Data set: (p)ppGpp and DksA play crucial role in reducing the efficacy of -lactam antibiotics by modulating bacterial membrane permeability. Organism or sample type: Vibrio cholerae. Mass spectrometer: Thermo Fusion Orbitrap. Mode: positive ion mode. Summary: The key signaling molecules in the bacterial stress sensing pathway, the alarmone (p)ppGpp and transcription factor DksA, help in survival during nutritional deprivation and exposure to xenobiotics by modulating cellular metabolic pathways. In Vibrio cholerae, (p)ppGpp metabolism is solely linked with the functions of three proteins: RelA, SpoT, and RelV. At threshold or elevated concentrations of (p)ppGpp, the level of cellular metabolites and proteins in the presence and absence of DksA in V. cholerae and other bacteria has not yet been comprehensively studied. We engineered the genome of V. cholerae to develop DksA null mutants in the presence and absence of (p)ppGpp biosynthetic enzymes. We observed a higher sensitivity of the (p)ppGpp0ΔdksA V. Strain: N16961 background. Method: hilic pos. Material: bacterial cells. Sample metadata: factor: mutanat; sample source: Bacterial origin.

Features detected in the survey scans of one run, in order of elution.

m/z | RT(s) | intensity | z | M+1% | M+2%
124.9227 | 11 | 4.3e3 | - | - | -
932.2715 | 17 | 6.1e3 | - | - | -
351.3300 | 17 | 5.8e3 | - | - | -
949.2825 | 19 | 5.0e3 | - | - | -
933.3079 | 19 | 4.8e3 | - | - | -
226.1802 | 19 | 4.5e3 | - | - | -
852.5482 | 20 | 4.4e3 | - | - | -
967.1777 | 20 | 4.3e3 | - | - | -
630.4236 | 24 | 5.1e3 | - | - | -
823.7056 | 24 | 4.7e3 | - | - | -
290.2690 | 26 | 5.6e3 | - | - | -
186.1601 | 27 | 5.3e3 | - | - | -
972.1337 | 27 | 5.2e3 | - | - | -
663.4358 | 27 | 4.4e3 | - | - | -
184.1445 | 29 | 6.8e3 | - | - | -
712.3452 | 29 | 5.1e3 | - | - | -
200.0231 | 29 | 4.9e3 | - | - | -
451.1731 | 31 | 5.1e3 | - | - | -
829.6220 | 31 | 4.5e3 | - | - | -
686.2009 | 33 | 5.9e3 | - | - | -
98.0602 | 33 | 5.6e3 | - | - | -
760.2200 | 33 | 5.0e3 | - | - | -
434.3128 | 36 | 1.2e4 | - | - | -
839.6044 | 36 | 6.1e3 | - | - | -
192.1747 | 36 | 4.6e3 | - | - | -
523.1728 | 36 | 4.5e3 | - | - | -
125.1074 | 36 | 4.4e3 | - | - | -
318.8786 | 38 | 5.8e3 | - | - | -
285.0944 | 38 | 4.8e3 | - | - | -
293.1748 | 40 | 6.0e3 | - | - | -
276.2534 | 40 | 5.6e3 | - | - | -
792.7903 | 40 | 4.5e3 | - | - | -
627.4920 | 40 | 4.3e3 | - | - | -
405.6944 | 42 | 4.7e3 | - | - | -
153.1274 | 42 | 4.4e3 | - | - | -
372.6584 | 43 | 5.6e3 | - | - | -
928.3529 | 43 | 4.8e3 | - | - | -
388.3422 | 43 | 4.4e3 | - | - | -
392.2279 | 45 | 4.5e3 | - | - | -
200.1839 | 45 | 4.2e3 | - | - | -
